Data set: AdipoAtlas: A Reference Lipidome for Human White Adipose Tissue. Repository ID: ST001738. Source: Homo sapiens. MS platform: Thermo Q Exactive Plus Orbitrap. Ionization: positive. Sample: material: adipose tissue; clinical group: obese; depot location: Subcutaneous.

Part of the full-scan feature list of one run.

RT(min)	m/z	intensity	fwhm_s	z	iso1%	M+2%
2.60	162.091	2.3e5	3	-	-	-
2.61	188.092	1.1e6	4	-	-	-
2.61	208.097	1.1e6	5	1	14	-
2.61	615.455	1.0e6	5	2	62	-
2.61	323.472	7.0e5	9	2	34	-
2.61	430.961	6.5e5	9	3	74	-
2.61	258.979	3.9e5	4	-	-	-
2.61	152.082	3.3e5	12	-	-	-
2.61	360.175	2.4e5	7	-	-	-
2.61	589.865	2.3e5	8	-	-	-
2.61	313.209	2.2e6	5	-	-	-
2.61	163.098	2.1e6	15	1	10	-
2.61	304.696	1.8e6	5	2	27	-
2.61	623.416	1.5e6	11	2	72	-
2.61	204.125	7.4e5	13	-	-	-
2.61	622.364	7.2e5	13	1	34	-
2.61	629.315	6.4e5	6	1	27	-
2.61	637.432	6.2e5	13	2	78	-
2.61	575.729	5.9e5	11	3	69	-
2.61	877.090	5.9e5	10	-	-	-
2.61	349.184	5.8e5	7	2	35	-
2.61	323.723	5.2e5	9	-	-	-
2.61	580.399	5.1e5	5	2	56	-
2.61	165.077	4.9e5	14	-	-	-
2.61	890.604	4.9e5	9	1	46	-
2.61	315.156	4.4e5	5	2	34	-
2.61	296.183	4.2e5	5	-	-	-
2.61	398.342	3.6e5	4	-	-	-
2.61	585.407	3.4e5	8	3	58	-
2.61	229.120	3.3e5	15	-	-	-
2.61	605.357	3.3e5	8	-	-	-
2.61	216.124	3.2e5	11	-	-	-
2.61	206.104	3.1e5	13	-	-	-
2.61	609.091	2.7e5	7	3	120	-
2.61	650.941	2.7e5	10	2	56	-
2.61	573.372	2.5e5	10	2	67	-
2.61	166.109	2.4e5	7	-	-	-
2.61	660.417	2.4e5	13	2	60	-
2.61	664.375	2.1e5	9	-	-	-
2.62	613.341	2.0e6	5	-	-	-
2.62	854.576	1.0e6	18	2	80	-
2.62	315.687	8.9e5	5	2	33	-
2.62	166.086	7.5e5	9	-	-	-
2.62	868.591	6.9e5	19	-	-	-
2.62	206.140	6.0e5	9	-	-	-
2.62	307.174	5.1e5	5	-	-	-
2.62	152.071	4.7e5	5	-	-	-
2.62	600.082	4.0e5	9	3	74	-
2.62	357.167	3.7e5	7	2	60	-
2.62	428.249	3.3e5	19	-	-	-
2.62	422.249	3.1e5	8	-	-	-
2.62	386.238	2.9e5	10	2	51	-
2.62	164.118	2.3e5	19	-	-	-
2.62	904.620	2.2e5	19	-	-	-
2.63	338.193	1.2e6	5	2	40	-
2.63	713.335	3.9e5	6	-	-	-
2.63	365.685	3.2e5	6	2	41	-
2.64	165.114	2.3e6	11	1	8	-
2.64	167.129	1.4e6	11	-	-	-
2.64	194.140	1.1e6	11	-	-	-
2.64	177.114	9.8e5	11	-	-	-
2.64	180.124	8.9e5	11	-	-	-
2.64	179.129	8.6e5	10	-	-	-
2.64	152.118	7.2e5	10	-	-	-
2.64	313.711	6.0e5	5	-	-	-
2.64	202.109	6.0e5	7	-	-	-
2.64	169.108	5.9e5	11	-	-	-
2.64	169.145	5.8e5	10	-	-	-
2.64	233.151	5.7e5	12	-	-	-
2.64	181.145	5.6e5	8	-	-	-
2.64	590.739	5.5e5	11	-	-	-
2.64	175.098	4.9e5	17	-	-	-
2.64	208.156	4.5e5	11	-	-	-
2.64	158.092	4.3e5	12	-	-	-
2.64	150.103	4.1e5	8	-	-	-
2.64	218.140	4.0e5	7	-	-	-
2.64	196.156	3.9e5	12	-	-	-
2.64	221.151	3.7e5	11	-	-	-
2.64	208.119	3.4e5	9	-	-	-
2.64	193.145	3.4e5	4	-	-	-
2.64	220.156	3.4e5	11	-	-	-
2.64	176.165	3.3e5	4	-	-	-
2.64	183.124	3.2e5	16	-	-	-
2.64	245.151	3.1e5	6	-	-	-
2.64	166.134	2.9e5	7	-	-	-
2.64	152.101	2.9e5	26	-	-	-
2.64	154.134	2.7e5	9	-	-	-
2.64	235.167	2.7e5	15	-	-	-
2.64	247.167	2.4e5	12	-	-	-
2.64	578.383	2.3e5	6	2	59	-
2.64	166.098	2.2e5	19	-	-	-
2.64	210.135	2.1e5	16	-	-	-
2.64	184.108	2.1e5	15	-	-	-
2.65	697.361	1.7e6	7	1	34	-
2.65	384.253	1.4e6	9	1	30	-
2.65	694.412	1.4e6	6	1	18	-
2.65	604.354	1.0e6	7	-	-	-
2.65	622.408	8.3e5	6	2	54	-
2.65	588.391	7.7e5	20	-	-	-
2.65	891.106	5.6e5	12	-	-	-
2.65	614.344	5.5e5	5	-	-	-
2.65	601.439	4.5e5	5	2	62	-
2.65	599.748	4.5e5	11	-	-	-
2.65	181.108	4.4e5	13	-	-	-
2.65	315.816	3.8e5	5	-	-	-
2.65	394.518	3.2e5	6	-	-	-
2.65	590.902	2.8e5	4	2	71	-
2.65	155.093	2.7e5	5	-	-	-
2.65	525.354	2.4e5	6	3	105	-
2.65	358.701	2.3e5	7	-	-	-
2.66	279.155	2.3e6	12	-	-	-
2.66	192.124	1.3e6	10	1	13	-
2.66	876.589	5.9e5	11	1	68	-
2.66	203.139	5.9e5	8	-	-	-
2.66	855.579	4.9e5	13	-	-	-
2.66	315.615	4.4e5	3	-	-	-
2.66	624.419	4.1e5	12	-	-	-
2.66	394.267	3.5e5	4	-	-	-
2.66	316.016	3.2e5	2	-	-	-
2.66	293.191	2.5e5	5	-	-	-
2.66	205.120	2.4e5	8	-	-	-
2.66	154.117	2.3e5	13	-	-	-
2.67	190.109	9.8e5	15	-	-	-
2.67	176.093	8.0e5	15	-	-	-
2.67	167.093	6.2e5	8	-	-	-
2.67	155.129	5.7e5	15	-	-	-
2.67	217.120	5.3e5	13	-	-	-
2.67	340.191	3.5e5	10	-	-	-
2.67	610.905	3.2e5	10	-	-	-
2.67	504.348	2.9e5	9	-	-	-
2.67	362.173	2.6e5	14	-	-	-
2.67	252.929	2.4e5	4	-	-	-
2.67	215.104	2.3e5	16	-	-	-
2.67	193.175	2.3e5	4	-	-	-
2.67	457.270	2.3e5	6	-	-	-
2.67	513.340	2.2e5	5	-	-	-
2.67	416.228	2.2e5	3	-	-	-
2.67	288.281	5.6e5	3	-	-	-
2.67	252.678	5.0e5	4	-	-	-
2.67	193.109	2.3e5	12	-	-	-
2.68	315.148	2.1e6	4	1	17	6
2.68	178.109	1.2e6	15	1	13	-
2.68	220.178	6.9e5	15	-	-	-
2.68	336.568	6.1e5	4	3	73	-
2.68	219.135	5.1e5	15	-	-	-
2.68	231.135	4.7e5	13	-	-	-
2.68	316.285	2.9e5	6	-	-	-
2.68	203.104	2.2e5	30	-	-	-
2.69	339.187	2.5e6	13	-	-	-
2.69	270.279	1.8e6	7	1	20	-
2.69	302.305	1.2e6	7	1	23	-
2.69	336.253	8.7e5	6	1	17	-
2.69	162.149	5.6e5	4	-	-	-
2.69	508.385	4.3e5	5	1	44	-
2.69	254.175	3.5e5	4	-	-	-
2.69	431.630	3.2e5	7	-	-	-
2.69	591.073	2.8e5	6	-	-	-
2.69	611.878	2.8e5	12	-	-	-
2.69	856.081	2.5e5	11	-	-	-
2.70	590.403	5.7e5	9	-	-	-
2.70	407.200	3.5e5	4	-	-	-
2.70	256.263	2.7e5	8	-	-	-
2.70	310.272	2.3e5	9	-	-	-
2.70	390.733	2.2e5	7	-	-	-
2.71	414.337	1.1e6	4	1	30	-
2.71	236.149	7.6e5	11	-	-	-
2.71	289.286	2.9e5	6	-	-	-
2.71	473.410	2.5e5	6	-	-	-
2.71	614.758	2.2e5	17	-	-	-
2.72	399.246	1.4e6	8	2	43	-
2.72	672.452	3.9e5	9	2	58	-
2.72	191.129	2.9e5	15	-	-	-
2.72	444.262	2.2e5	16	-	-	-
2.73	361.169	2.2e6	16	-	-	-
2.73	350.269	1.6e6	8	1	19	-
2.73	280.227	9.6e5	4	1	16	-
2.73	362.759	9.4e5	5	-	-	-
2.73	610.404	8.0e5	18	-	-	-
2.73	409.152	6.0e5	4	1	28	36
2.73	238.063	4.8e5	4	-	-	-
2.73	244.227	4.6e5	5	-	-	-
2.73	666.390	4.0e5	70	-	-	-
2.73	294.089	3.4e5	3	-	-	-
2.73	183.088	3.0e5	17	-	-	-
2.73	280.158	2.8e5	10	-	-	-
2.73	154.984	2.8e5	8	-	-	-
2.73	623.767	2.3e5	15	3	95	-
2.74	242.175	8.8e5	4	3	40	-
2.74	208.005	6.0e5	9	-	-	-
2.74	659.947	3.4e5	18	-	-	-
2.74	156.077	2.5e5	17	-	-	-
2.74	312.290	1.3e6	4	1	21	-
2.75	189.994	4.1e5	9	-	-	-
2.75	363.261	3.8e5	5	-	-	-
2.75	188.093	3.0e5	6	-	-	-
2.75	226.015	3.0e5	9	-	-	-
2.76	224.114	2.0e6	5	1	9	-
2.76	384.362	1.3e6	7	1	33	-
2.76	249.031	5.2e5	9	-	-	-
2.76	659.445	4.8e5	20	-	-	-
